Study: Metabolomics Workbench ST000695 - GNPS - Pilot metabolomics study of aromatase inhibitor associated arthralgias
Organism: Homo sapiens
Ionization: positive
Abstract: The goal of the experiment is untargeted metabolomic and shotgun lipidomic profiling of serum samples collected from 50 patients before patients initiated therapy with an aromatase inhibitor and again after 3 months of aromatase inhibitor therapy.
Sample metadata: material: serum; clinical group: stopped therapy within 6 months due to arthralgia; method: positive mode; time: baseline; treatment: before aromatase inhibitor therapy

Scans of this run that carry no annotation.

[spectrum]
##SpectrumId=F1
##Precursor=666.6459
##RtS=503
|m/e|RA (%)|
|:---|:---|
|59.0621|5|
|311.2934|8|
|337.2728|5|
|369.3447|17|
|393.3055|2|
|395.3188|2|
|407.3113|3|
|409.3277|2|
|630.6199|2|
|631.5625|47|
|648.6238|14|
|649.3018|4|
|649.5706|3|
|666.6416|100|

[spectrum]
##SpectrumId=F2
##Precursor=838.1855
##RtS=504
|m/e|RA (%)|
|:---|:---|
|654.6127|73|
|655.6196|31|
|778.6082|100|
|779.6109|63|
|838.1864|15|

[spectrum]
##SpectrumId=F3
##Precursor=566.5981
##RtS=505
|m/e|RA (%)|
|:---|:---|
|59.0623|19|
|116.9716|4|
|195.0359|15|
|196.0369|12|
|311.3035|6|
|371.0444|10|
|371.0591|10|
|372.0471|9|
|372.0608|6|
|476.3025|10|
|531.5046|11|
|549.5342|5|
|549.5541|5|
|566.5972|100|

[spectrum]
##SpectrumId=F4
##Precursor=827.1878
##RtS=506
|m/e|RA (%)|
|:---|:---|
|184.0733|47|
|633.5123|6|
|654.6096|10|
|655.6215|8|
|778.6111|28|
|779.6066|23|
|797.6581|7|
|815.6998|100|
|816.7037|82|
|827.1935|20|

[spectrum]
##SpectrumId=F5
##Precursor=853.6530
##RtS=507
|m/e|RA (%)|
|:---|:---|
|184.0729|2|
|217.0210|1|
|659.5204|11|
|670.5969|1|
|794.5883|16|
|853.6608|100|

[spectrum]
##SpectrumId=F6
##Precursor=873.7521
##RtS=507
|m/e|RA (%)|
|:---|:---|
|184.0736|14|
|815.7004|100|
|873.7508|17|

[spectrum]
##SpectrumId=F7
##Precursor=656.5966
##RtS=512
|m/e|RA (%)|
|:---|:---|
|59.0640|5|
|309.0481|6|
|325.0441|3|
|382.3096|8|
|383.3118|10|
|384.3211|7|
|385.3194|5|
|550.4869|7|
|551.4897|19|
|579.3374|4|
|591.3699|5|
|621.5696|5|
|639.5605|4|
|656.5876|100|

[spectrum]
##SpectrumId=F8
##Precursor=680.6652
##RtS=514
|m/e|RA (%)|
|:---|:---|
|59.0623|10|
|263.2377|6|
|381.2991|10|
|383.3163|68|
|407.3157|100|
|409.3300|14|
|495.2645|4|
|551.3320|5|
|575.5038|98|
|607.3907|5|
|663.4550|12|

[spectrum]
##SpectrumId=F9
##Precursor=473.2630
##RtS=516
|m/e|RA (%)|
|:---|:---|
|59.0634|49|
|116.9682|29|
|195.0354|100|
|200.0650|22|
|237.0827|52|
|279.0878|36|
|473.2662|91|

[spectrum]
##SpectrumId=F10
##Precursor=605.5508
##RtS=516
|m/e|RA (%)|
|:---|:---|
|109.1038|2|
|217.0206|3|
|224.2321|3|
|236.2381|5|
|237.2413|3|
|254.2505|3|
|264.2750|3|
|279.1118|3|
|353.2407|2|
|411.0536|5|
|532.3607|2|
|587.0701|2|
|588.4001|2|
|605.5534|100|

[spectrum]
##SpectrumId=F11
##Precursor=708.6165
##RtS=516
|m/e|RA (%)|
|:---|:---|
|59.0620|9|
|409.3309|3|
|410.3374|3|
|495.2711|2|
|551.3182|6|
|551.3571|2|
|575.5027|2|
|607.3953|9|
|651.1902|3|
|663.4560|4|
|667.2307|21|
|690.4206|3|
|691.4130|4|
|708.6189|100|

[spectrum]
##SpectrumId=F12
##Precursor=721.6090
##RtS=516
|m/e|RA (%)|
|:---|:---|
|59.0625|17|
|580.5345|2|
|604.6041|2|
|686.5489|1|
|719.3102|1|
|721.6099|100|

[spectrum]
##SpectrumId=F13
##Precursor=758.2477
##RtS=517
|m/e|RA (%)|
|:---|:---|
|147.0660|10|
|184.0733|30|
|207.0331|6|
|221.0851|20|
|267.0030|8|
|281.0522|100|
|299.0626|11|
|326.9681|9|
|341.0208|49|
|355.0707|37|
|359.0266|6|
|415.0376|41|
|429.0911|55|
|503.1099|86|

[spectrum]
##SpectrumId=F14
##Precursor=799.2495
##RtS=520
|m/e|RA (%)|
|:---|:---|
|59.0623|5|
|217.0172|50|
|411.0474|100|
|587.0640|7|
|605.0771|34|
|799.2500|52|

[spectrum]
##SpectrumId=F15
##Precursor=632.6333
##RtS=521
|m/e|RA (%)|
|:---|:---|
|262.2476|1|
|263.2541|1|
|266.2819|13|
|268.3031|5|
|284.2939|2|
|366.3694|1|
|614.6235|25|
|632.6349|100|

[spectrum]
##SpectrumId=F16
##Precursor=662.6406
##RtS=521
|m/e|RA (%)|
|:---|:---|
|266.2869|5|
|278.2826|44|
|626.6266|9|
|644.6309|100|
|662.6475|30|

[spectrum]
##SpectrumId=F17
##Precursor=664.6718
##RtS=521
|m/e|RA (%)|
|:---|:---|
|59.0627|13|
|238.0608|2|
|278.2782|2|
|279.2938|2|
|280.2967|3|
|313.2894|3|
|495.2704|3|
|552.3491|5|
|608.3936|7|
|629.5457|17|
|646.5856|1|
|646.6440|23|
|647.5408|13|
|664.6721|100|

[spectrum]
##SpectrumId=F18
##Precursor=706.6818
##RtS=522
|m/e|RA (%)|
|:---|:---|
|59.0624|8|
|261.2206|4|
|383.3152|7|
|385.3461|5|
|407.3176|30|
|409.3326|34|
|411.3485|16|
|433.3333|23|
|435.3478|10|
|547.4744|7|
|573.4910|18|
|601.5198|43|
|689.5731|12|
|706.6818|100|

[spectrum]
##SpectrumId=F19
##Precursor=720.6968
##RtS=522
|m/e|RA (%)|
|:---|:---|
|59.0622|5|
|184.0653|2|
|184.0743|4|
|369.3564|5|
|579.5342|39|
|644.6509|1|
|703.4954|4|
|703.5834|5|
|720.6975|100|

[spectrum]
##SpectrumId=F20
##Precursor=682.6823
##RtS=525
|m/e|RA (%)|
|:---|:---|
|59.0618|7|
|264.2689|15|
|265.2711|9|
|493.4219|7|
|497.2730|8|
|553.3317|9|
|601.6151|9|
|609.4034|13|
|618.6232|12|
|619.6218|89|
|637.6299|30|
|665.4387|7|
|665.4623|30|
|682.6794|100|

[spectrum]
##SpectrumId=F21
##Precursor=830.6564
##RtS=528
|m/e|RA (%)|
|:---|:---|
|116.9678|6|
|184.0727|100|
|185.0766|14|
|195.0353|89|
|618.0053|7|
|618.6238|6|
|647.4967|6|
|658.5999|4|
|687.5507|4|
|770.6176|4|
|812.7112|8|
|813.6177|7|
|813.6622|6|
|828.0201|4|

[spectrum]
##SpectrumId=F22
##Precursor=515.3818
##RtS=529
|m/e|RA (%)|
|:---|:---|
|59.0630|12|
|101.1158|2|
|195.0363|6|
|217.0196|3|
|237.0864|6|
|352.8745|2|
|452.1530|3|
|454.9729|6|
|455.0131|5|
|455.2975|2|
|457.1062|2|
|498.4599|4|
|498.4797|4|
|515.3836|100|

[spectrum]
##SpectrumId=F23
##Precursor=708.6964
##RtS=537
|m/e|RA (%)|
|:---|:---|
|59.0631|19|
|264.2684|2|
|409.3318|44|
|411.3479|23|
|435.3471|31|
|437.3630|7|
|463.3820|4|
|491.4083|2|
|521.4578|3|
|547.4741|4|
|575.5043|34|
|603.5357|24|
|632.6377|6|
|708.6927|100|

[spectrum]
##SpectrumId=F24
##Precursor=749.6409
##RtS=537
|m/e|RA (%)|
|:---|:---|
|59.0627|12|
|264.2685|6|
|282.2776|1|
|432.3506|2|
|433.3614|2|
|451.3583|1|
|614.6270|2|
|632.6340|19|
|650.6454|6|
|749.6385|100|

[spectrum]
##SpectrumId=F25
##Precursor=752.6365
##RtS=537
|m/e|RA (%)|
|:---|:---|
|88.0768|5|
|361.2723|6|
|433.3514|4|
|521.4639|9|
|523.4652|19|
|549.4883|42|
|551.5151|18|
|577.5320|9|
|632.6353|16|
|633.6157|7|
|635.6489|6|
|734.7136|12|
|735.6030|11|
|752.6451|100|

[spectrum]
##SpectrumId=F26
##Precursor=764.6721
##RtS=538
|m/e|RA (%)|
|:---|:---|
|59.0641|6|
|100.1123|24|
|184.0795|27|
|579.5379|100|
|623.5031|17|
|650.6243|25|
|747.5078|8|

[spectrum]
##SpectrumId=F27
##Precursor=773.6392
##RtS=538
|m/e|RA (%)|
|:---|:---|
|59.0615|3|
|59.0688|1|
|123.9427|1|
|184.0696|4|
|672.6465|4|
|688.5781|11|
|688.6244|3|
|711.5823|12|
|773.6379|100|

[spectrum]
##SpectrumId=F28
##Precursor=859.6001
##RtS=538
|m/e|RA (%)|
|:---|:---|
|116.9666|11|
|134.9778|4|
|195.0360|100|
|282.9904|5|
|575.4802|6|
|603.2551|15|
|613.4684|5|
|672.5945|5|
|764.5042|7|
|776.5154|5|
|799.5651|7|
|824.6736|11|
|842.7101|20|
|859.6041|55|

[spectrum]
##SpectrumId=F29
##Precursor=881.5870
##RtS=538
|m/e|RA (%)|
|:---|:---|
|59.0615|4|
|184.0735|42|
|185.0675|5|
|195.0391|12|
|217.0163|42|
|687.5419|100|
|687.5730|94|

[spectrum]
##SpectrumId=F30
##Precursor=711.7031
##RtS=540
|m/e|RA (%)|
|:---|:---|
|59.0622|21|
|264.2657|11|
|342.2151|9|
|410.3323|9|
|411.3394|12|
|412.3398|11|
|413.3623|7|
|436.3462|9|
|437.3630|9|
|577.5020|7|
|578.5075|9|
|632.6323|21|
|650.6562|8|
|711.7067|100|

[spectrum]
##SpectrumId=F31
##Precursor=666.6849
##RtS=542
|m/e|RA (%)|
|:---|:---|
|59.0627|11|
|278.2861|3|
|280.2937|4|
|311.2907|3|
|369.3480|34|
|595.4053|3|
|608.6177|4|
|631.5570|7|
|648.6443|11|
|648.6735|9|
|649.3076|13|
|649.5532|3|
|649.9767|3|
|666.6895|100|

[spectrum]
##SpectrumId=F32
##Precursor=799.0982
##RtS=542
|m/e|RA (%)|
|:---|:---|
|217.0179|51|
|393.0360|3|
|411.0464|100|
|605.0758|28|
|799.1057|12|

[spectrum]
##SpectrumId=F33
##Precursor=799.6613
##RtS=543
|m/e|RA (%)|
|:---|:---|
|59.0624|6|
|184.0756|7|
|217.0157|9|
|218.0222|2|
|411.0497|14|
|412.0442|3|
|452.3990|1|
|524.4864|1|
|605.0762|1|
|606.0851|2|
|656.6376|1|
|695.6143|1|
|714.5806|1|
|799.6569|100|

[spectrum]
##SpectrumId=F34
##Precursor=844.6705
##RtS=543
|m/e|RA (%)|
|:---|:---|
|116.9669|6|
|184.0724|31|
|185.0787|3|
|195.0357|100|
|632.6349|8|
|650.6392|7|
|784.5880|7|
|786.6021|83|
|827.5947|4|
|827.7169|4|

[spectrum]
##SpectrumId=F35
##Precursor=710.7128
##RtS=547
|m/e|RA (%)|
|:---|:---|
|59.0625|11|
|411.3419|2|
|439.3769|1|
|550.4915|1|
|551.5208|1|
|579.5220|2|
|605.5488|1|
|634.6481|4|
|647.6552|6|
|652.6563|5|
|657.4174|1|
|665.6756|3|
|669.2518|2|
|710.7153|100|

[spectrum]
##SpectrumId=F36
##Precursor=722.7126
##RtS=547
|m/e|RA (%)|
|:---|:---|
|59.0625|11|
|369.3548|8|
|423.3514|6|
|425.3616|8|
|449.3620|7|
|451.3822|7|
|463.3742|4|
|477.3997|5|
|521.4559|5|
|535.4691|5|
|561.4935|4|
|704.6970|8|
|705.4948|7|
|722.7130|100|

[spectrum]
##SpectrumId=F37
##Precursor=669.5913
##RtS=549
|m/e|RA (%)|
|:---|:---|
|59.0629|14|
|195.0376|9|
|369.3469|5|
|634.5751|10|
|634.6451|3|
|669.5974|100|

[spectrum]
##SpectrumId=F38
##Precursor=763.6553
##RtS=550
|m/e|RA (%)|
|:---|:---|
|59.0632|6|
|184.0729|12|
|184.0909|4|
|185.0788|3|
|186.0853|1|
|278.2852|1|
|339.2916|2|
|490.4000|3|
|549.4624|2|
|628.6269|3|
|646.6487|15|
|664.6359|2|
|664.6778|5|
|763.6537|100|

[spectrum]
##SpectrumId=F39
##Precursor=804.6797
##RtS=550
|m/e|RA (%)|
|:---|:---|
|184.0715|9|
|493.4300|6|
|495.4431|9|
|523.4588|6|
|547.4621|9|
|573.4944|47|
|575.5004|30|
|577.5189|11|
|577.5392|9|
|601.5247|6|
|621.4819|10|
|745.4783|12|
|787.6719|7|
|804.6705|100|

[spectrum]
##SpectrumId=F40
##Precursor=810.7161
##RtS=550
|m/e|RA (%)|
|:---|:---|
|184.0729|33|
|465.3958|47|
|491.4135|15|
|495.4445|6|
|523.4734|52|
|537.4517|100|
|551.5010|12|
|565.4848|68|
|621.4926|11|
|623.5018|6|
|751.5233|7|
|793.6432|17|
|793.7011|7|
|807.9717|6|

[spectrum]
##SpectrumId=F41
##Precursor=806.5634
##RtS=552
|m/e|RA (%)|
|:---|:---|
|184.0735|15|
|519.4396|1|
|547.4800|4|
|574.4816|1|
|575.5087|3|
|579.5281|1|
|591.5125|1|
|599.5115|1|
|603.5144|1|
|623.4951|4|
|747.4856|1|
|747.5037|2|
|788.7787|1|
|806.5711|100|

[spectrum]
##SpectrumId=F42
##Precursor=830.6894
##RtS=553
|m/e|RA (%)|
|:---|:---|
|184.0733|8|
|509.4285|3|
|519.4354|4|
|521.4547|21|
|547.4750|5|
|571.4756|10|
|573.4995|4|
|575.4995|4|
|599.5103|17|
|601.5245|7|
|647.5041|3|
|813.6553|7|
|828.0167|3|
|830.6936|100|

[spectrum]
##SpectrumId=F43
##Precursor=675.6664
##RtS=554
|m/e|RA (%)|
|:---|:---|
|360.3523|60|
|640.6292|100|
|675.6661|17|

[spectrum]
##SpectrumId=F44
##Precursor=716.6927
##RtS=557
|m/e|RA (%)|
|:---|:---|
|59.0629|29|
|716.6938|100|

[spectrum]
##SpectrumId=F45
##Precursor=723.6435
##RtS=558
|m/e|RA (%)|
|:---|:---|
|59.0625|11|
|335.2223|3|
|340.2866|1|
|370.3592|1|
|424.3840|2|
|450.3759|2|
|564.5486|1|
|663.4367|4|
|670.4696|5|
|688.6270|4|
|705.6995|2|
|706.4829|9|
|706.6202|3|
|723.6412|100|

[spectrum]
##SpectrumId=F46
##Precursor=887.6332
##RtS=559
|m/e|RA (%)|
|:---|:---|
|116.9680|6|
|195.0359|100|
|550.4944|10|
|565.4859|6|
|576.5048|7|
|588.4673|5|
|589.4918|6|
|590.4885|13|
|600.5164|5|
|601.5158|6|
|613.4789|9|
|614.4833|21|
|852.7120|7|
|870.7316|41|

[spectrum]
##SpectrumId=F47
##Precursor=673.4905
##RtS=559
|m/e|RA (%)|
|:---|:---|
|358.3413|11|
|479.3082|12|
|638.6169|100|

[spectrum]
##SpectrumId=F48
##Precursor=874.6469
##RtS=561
|m/e|RA (%)|
|:---|:---|
|217.0180|46|
|575.5148|3|
|601.5123|4|
|680.6209|100|
|857.7313|3|
|874.6500|100|

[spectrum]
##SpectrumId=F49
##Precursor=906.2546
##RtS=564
|m/e|RA (%)|
|:---|:---|
|59.0630|1|
|207.0318|1|
|221.0848|3|
|281.0508|4|
|295.1050|2|
|341.0191|4|
|355.0710|12|
|415.0341|1|
|429.0889|17|
|489.0566|1|
|503.1096|2|
|623.5045|1|
|889.2253|1|
|906.2577|100|

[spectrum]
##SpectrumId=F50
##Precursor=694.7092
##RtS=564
|m/e|RA (%)|
|:---|:---|
|579.5349|100|
|677.4438|3|
|694.7173|22|

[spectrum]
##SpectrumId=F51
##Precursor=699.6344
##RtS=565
|m/e|RA (%)|
|:---|:---|
|59.0619|9|
|369.3496|2|
|412.3527|11|
|425.3627|17|
|426.3675|6|
|454.4064|5|
|552.4816|4|
|552.5172|4|
|566.5228|9|
|579.5253|5|
|594.5403|4|
|601.5073|9|
|682.4562|4|
|699.6355|100|

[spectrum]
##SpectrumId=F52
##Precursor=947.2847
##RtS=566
|m/e|RA (%)|
|:---|:---|
|59.0609|2|
|59.0676|4|
|369.3536|3|
|947.2828|100|

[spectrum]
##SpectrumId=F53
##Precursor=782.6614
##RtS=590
|m/e|RA (%)|
|:---|:---|
|59.0627|74|
|184.0735|100|
|467.4047|58|
|493.4223|85|
|495.4380|38|
|495.4618|12|
|509.4564|11|
|521.4541|58|
|523.4670|31|
|549.4880|55|
|577.4897|12|
|577.5192|61|
|599.5012|12|
|747.6157|10|

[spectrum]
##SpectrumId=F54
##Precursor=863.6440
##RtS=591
|m/e|RA (%)|
|:---|:---|
|548.4698|1|
|549.4921|1|
|550.5014|1|
|563.4597|1|
|575.5044|7|
|576.5046|12|
|578.5199|1|
|579.5262|1|
|590.4921|1|
|603.5376|9|
|604.5395|27|
|846.7137|1|
|860.9096|1|
|863.6512|100|

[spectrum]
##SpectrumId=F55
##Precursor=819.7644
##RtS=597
|m/e|RA (%)|
|:---|:---|
|519.4410|22|
|520.4446|39|
|521.4565|68|
|522.4594|100|
|545.4566|41|
|546.4603|80|
|547.4719|41|
|548.4755|79|
|573.4880|32|
|574.4916|75|
|575.5042|26|
|576.5070|62|
|602.5225|32|
|802.6995|32|

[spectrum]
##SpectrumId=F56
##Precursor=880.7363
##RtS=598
|m/e|RA (%)|
|:---|:---|
|197.0810|15|
|535.4708|15|
|547.4706|2|
|561.4874|2|
|573.4861|2|
|575.5018|2|
|609.4855|2|
|621.4889|2|
|623.5011|3|
|625.5195|2|
|845.6896|1|
|862.7993|2|
|863.6869|20|
|880.7300|100|

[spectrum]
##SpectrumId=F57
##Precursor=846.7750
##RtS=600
|m/e|RA (%)|
|:---|:---|
|546.4603|25|
|547.4680|50|
|548.4766|78|
|549.4809|100|
|550.4920|54|
|551.4957|55|
|572.4761|42|
|573.4811|69|
|574.4916|70|
|575.4952|88|
|600.5074|40|
|601.5105|61|
|811.7076|14|
|829.7199|84|

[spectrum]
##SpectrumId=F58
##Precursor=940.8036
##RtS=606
|m/e|RA (%)|
|:---|:---|
|549.4851|4|
|577.5033|2|
|579.5322|3|
|603.5369|13|
|605.5374|2|
|625.5199|8|
|627.5365|2|
|629.5380|7|
|629.5579|4|
|653.5465|3|
|923.7492|7|
|923.7846|3|
|923.8252|2|
|940.7941|100|

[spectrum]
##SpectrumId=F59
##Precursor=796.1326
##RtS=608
|m/e|RA (%)|
|:---|:---|
|495.4418|20|
|496.4451|35|
|521.4573|51|
|522.4608|100|
|523.4712|24|
|524.4764|45|
|549.4899|29|
|550.4926|73|
|551.5018|7|
|552.5073|12|
|577.5191|10|
|578.5237|34|

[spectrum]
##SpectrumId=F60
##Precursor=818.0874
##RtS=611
|m/e|RA (%)|
|:---|:---|
|184.0751|13|
|495.4349|47|
|518.5241|19|
|519.4374|14|
|520.5416|18|
|521.4614|100|
|523.4763|45|
|545.4641|25|
|549.4819|65|
|551.5093|38|
|577.5117|36|
|579.5311|17|
|782.7006|24|
|800.7843|39|

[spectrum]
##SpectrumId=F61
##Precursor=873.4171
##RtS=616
|m/e|RA (%)|
|:---|:---|
|263.2379|5|
|573.4887|48|
|574.4918|45|
|575.5024|100|
|576.5057|75|
|577.5191|33|
|578.5228|33|
|599.5031|85|
|600.5070|72|
|601.5196|24|
|602.5226|28|
|838.7365|9|
|855.7450|18|
|856.7471|62|

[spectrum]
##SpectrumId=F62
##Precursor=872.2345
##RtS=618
|m/e|RA (%)|
|:---|:---|
|261.2221|6|
|263.2368|4|
|313.2745|5|
|339.2900|4|
|549.4873|5|
|573.4889|60|
|575.5040|97|
|577.5198|67|
|599.5043|100|
|601.5203|21|
|837.7344|7|
|855.7455|46|

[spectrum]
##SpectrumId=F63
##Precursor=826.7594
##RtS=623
|m/e|RA (%)|
|:---|:---|
|524.4736|5|
|525.4766|8|
|526.4797|10|
|527.4893|5|
|550.4950|7|
|551.4926|19|
|552.5002|28|
|553.5055|22|
|554.5136|7|
|555.5184|5|
|579.5259|7|
|580.5304|10|
|581.5344|8|
|826.7678|100|

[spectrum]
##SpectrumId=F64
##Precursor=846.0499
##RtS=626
|m/e|RA (%)|
|:---|:---|
|147.1224|7|
|161.1261|5|
|189.1636|9|
|259.2407|5|
|287.2777|7|
|369.3552|100|
|545.4517|30|
|546.5531|13|
|547.4625|10|
|549.4931|15|
|572.5773|15|
|573.4832|10|
|575.4966|7|
|828.8219|12|

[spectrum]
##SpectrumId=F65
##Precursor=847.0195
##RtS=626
|m/e|RA (%)|
|:---|:---|
|313.2696|10|
|545.4571|11|
|547.4739|38|
|549.4882|50|
|551.5058|27|
|573.4847|100|
|575.5062|64|
|577.5161|16|
|579.5247|11|
|601.5163|14|
|607.5663|6|
|828.8047|7|
|829.7165|10|
|829.7488|10|

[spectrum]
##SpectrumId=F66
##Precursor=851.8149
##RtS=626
|m/e|RA (%)|
|:---|:---|
|549.4854|8|
|550.4909|28|
|551.4961|51|
|552.5011|52|
|553.5105|33|
|554.5135|24|
|575.5017|10|
|576.5074|48|
|577.5108|100|
|578.5149|97|
|579.5256|33|
|580.5279|28|
|605.5395|7|
|606.5422|7|

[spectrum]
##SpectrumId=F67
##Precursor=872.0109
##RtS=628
|m/e|RA (%)|
|:---|:---|
|537.4773|41|
|537.5118|56|
|550.4929|34|
|551.5051|100|
|565.5149|29|
|572.5716|57|
|573.4808|37|
|574.5933|49|
|575.5088|49|
|577.5234|25|
|598.5991|35|
|599.4937|23|
|600.4918|20|
|600.6094|30|

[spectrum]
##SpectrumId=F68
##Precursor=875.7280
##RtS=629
|m/e|RA (%)|
|:---|:---|
|263.2377|8|
|573.4871|4|
|574.4916|8|
|575.5018|74|
|576.5050|92|
|577.5170|69|
|578.5200|82|
|601.5175|74|
|602.5209|100|
|603.5368|14|
|604.5365|30|
|840.7520|8|
|858.7620|46|
|872.9764|8|

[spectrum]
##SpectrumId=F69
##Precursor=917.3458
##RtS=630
|m/e|RA (%)|
|:---|:---|
|611.8813|8|
|612.8875|87|
|613.8943|52|
|614.8958|5|
|917.3480|100|

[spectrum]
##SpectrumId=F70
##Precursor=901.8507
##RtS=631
|m/e|RA (%)|
|:---|:---|
|576.5072|7|
|577.5201|19|
|578.5232|33|
|599.5040|19|
|600.5075|37|
|601.5186|72|
|602.5213|100|
|603.5352|54|
|604.5374|80|
|606.5535|13|
|627.5361|19|
|628.5389|43|
|866.7663|11|
|884.7787|64|

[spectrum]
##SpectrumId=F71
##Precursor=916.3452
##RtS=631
|m/e|RA (%)|
|:---|:---|
|59.0629|3|
|602.5218|1|
|610.8725|4|
|611.8798|45|
|612.8862|42|
|613.8909|15|
|916.3422|100|

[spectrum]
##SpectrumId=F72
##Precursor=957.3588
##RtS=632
|m/e|RA (%)|
|:---|:---|
|59.0622|6|
|100.1114|6|
|577.5209|8|
|603.5248|5|
|605.5286|6|
|605.5494|7|
|629.5396|2|
|649.5152|3|
|649.5401|3|
|651.5209|7|
|886.7907|4|
|939.7911|4|
|940.8182|6|
|957.3635|100|

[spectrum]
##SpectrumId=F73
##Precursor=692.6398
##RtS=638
|m/e|RA (%)|
|:---|:---|
|369.3527|43|
|370.3564|100|
|371.3600|63|

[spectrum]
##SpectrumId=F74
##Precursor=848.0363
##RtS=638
|m/e|RA (%)|
|:---|:---|
|370.3554|24|
|548.5153|24|
|549.4872|88|
|550.4960|30|
|551.5204|39|
|573.4888|12|
|574.4871|20|
|574.5856|28|
|575.4914|100|
|576.5143|26|
|576.6126|32|
|577.5002|26|
|602.5076|25|
|830.8177|24|

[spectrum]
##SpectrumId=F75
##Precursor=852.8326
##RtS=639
|m/e|RA (%)|
|:---|:---|
|550.4925|8|
|551.5018|25|
|552.5078|53|
|553.5108|54|
|577.5203|28|
|578.5235|92|
|579.5263|100|
|580.5378|5|
|581.5399|6|
|607.5601|4|

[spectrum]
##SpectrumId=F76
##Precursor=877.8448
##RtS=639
|m/e|RA (%)|
|:---|:---|
|265.2534|5|
|575.5045|17|
|576.5076|28|
|577.5174|75|
|578.5209|100|
|579.5344|13|
|580.5363|20|
|603.5335|61|
|604.5373|86|
|605.5548|4|
|606.5515|11|
|860.7787|15|
|874.9850|6|

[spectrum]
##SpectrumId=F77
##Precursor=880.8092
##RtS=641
|m/e|RA (%)|
|:---|:---|
|551.4929|1|
|577.5133|3|
|578.5195|9|
|579.5256|17|
|580.5287|21|
|581.5323|14|
|582.5467|2|
|604.5381|3|
|605.5407|9|
|606.5446|15|
|607.5480|10|
|609.5685|1|
|863.7828|2|
|880.8152|100|

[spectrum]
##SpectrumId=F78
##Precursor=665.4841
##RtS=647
|m/e|RA (%)|
|:---|:---|
|195.0344|8|
|247.2414|4|
|367.3383|4|
|368.3361|7|
|369.3517|100|
|370.3562|41|
|612.4258|4|
|629.4020|8|
|630.4048|6|
|630.4664|8|
|630.5186|8|
|647.4152|9|
|647.6412|13|
|648.5563|9|

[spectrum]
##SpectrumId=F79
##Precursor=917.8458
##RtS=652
|m/e|RA (%)|
|:---|:---|
|264.2672|3|
|576.5063|2|
|603.5394|4|
|604.5412|7|
|615.6248|2|
|616.5380|3|
|617.5526|6|
|618.5528|11|
|619.5616|2|
|620.5692|4|
|643.5652|2|
|644.5693|3|
|899.8972|29|
|917.8330|100|

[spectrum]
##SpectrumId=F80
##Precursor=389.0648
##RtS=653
|m/e|RA (%)|
|:---|:---|
|116.9683|26|
|134.9778|4|
|195.0366|100|
|371.0569|17|
|389.0703|5|

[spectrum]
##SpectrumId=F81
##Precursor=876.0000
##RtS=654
|m/e|RA (%)|
|:---|:---|
|252.2659|9|
|369.3530|11|
|575.5038|44|
|576.5082|100|
|576.5526|7|
|577.5187|50|
|578.5257|64|
|578.5671|7|
|601.5135|24|
|602.5239|75|
|602.6191|24|
|603.5358|10|
|604.5390|11|
|858.7607|20|

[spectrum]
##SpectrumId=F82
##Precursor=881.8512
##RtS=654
|m/e|RA (%)|
|:---|:---|
|551.5052|16|
|552.5060|29|
|577.5186|7|
|578.5222|32|
|579.5250|69|
|580.5322|80|
|581.5407|55|
|582.5430|42|
|605.5493|4|
|606.5545|31|
|607.5581|85|
|608.5662|100|

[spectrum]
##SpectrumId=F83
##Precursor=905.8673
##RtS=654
|m/e|RA (%)|
|:---|:---|
|576.5085|4|
|577.5211|6|
|578.5234|11|
|603.5359|56|
|604.5391|85|
|605.5510|71|
|606.5533|100|
|607.5685|9|
|608.5704|19|
|631.5673|8|
|632.5712|18|
|888.8113|8|
|902.9260|4|

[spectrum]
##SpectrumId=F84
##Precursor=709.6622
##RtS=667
|m/e|RA (%)|
|:---|:---|
|59.0622|30|
|59.0844|2|
|195.0323|6|
|217.0150|2|
|237.0800|3|
|253.0877|4|
|300.2822|2|
|411.0462|2|
|473.2660|4|
|664.4380|3|
|674.4570|5|
|691.7113|5|
|692.4502|6|
|709.6627|100|

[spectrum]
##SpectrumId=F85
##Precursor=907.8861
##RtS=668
|m/e|RA (%)|
|:---|:---|
|550.4908|3|
|577.5183|8|
|578.5227|15|
|605.5495|48|
|606.5538|100|
|607.5642|28|
|608.5685|57|
|633.5798|10|
|634.5846|26|
|636.5996|4|

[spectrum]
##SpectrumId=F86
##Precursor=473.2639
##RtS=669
|m/e|RA (%)|
|:---|:---|
|59.0629|18|
|116.9697|9|
|134.9799|3|
|195.0356|66|
|237.0834|76|
|279.0912|16|
|473.2648|100|

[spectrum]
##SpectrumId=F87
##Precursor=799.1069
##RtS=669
|m/e|RA (%)|
|:---|:---|
|217.0179|43|
|393.0355|4|
|411.0461|100|
|605.0719|26|
|799.1010|19|

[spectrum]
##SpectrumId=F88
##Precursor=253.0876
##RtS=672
|m/e|RA (%)|
|:---|:---|
|59.0632|42|
|116.9683|76|
|134.9783|6|
|195.0362|100|
|253.0894|12|

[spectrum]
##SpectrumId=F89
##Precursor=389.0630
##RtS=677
|m/e|RA (%)|
|:---|:---|
|116.9680|25|
|134.9781|3|
|195.0359|100|
|371.0538|20|
|389.0652|7|

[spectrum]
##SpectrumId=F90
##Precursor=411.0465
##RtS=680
|m/e|RA (%)|
|:---|:---|
|195.0351|12|
|217.0179|100|
|411.0446|22|

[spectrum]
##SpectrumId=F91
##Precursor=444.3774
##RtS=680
|m/e|RA (%)|
|:---|:---|
|59.0628|41|
|165.0925|5|
|185.1188|9|
|195.0355|7|
|250.1750|9|
|277.2210|5|
|315.1797|7|
|384.2153|12|
|386.1729|5|
|409.3527|5|
|409.3918|5|
|427.3068|24|
|427.3797|5|
|444.3803|100|
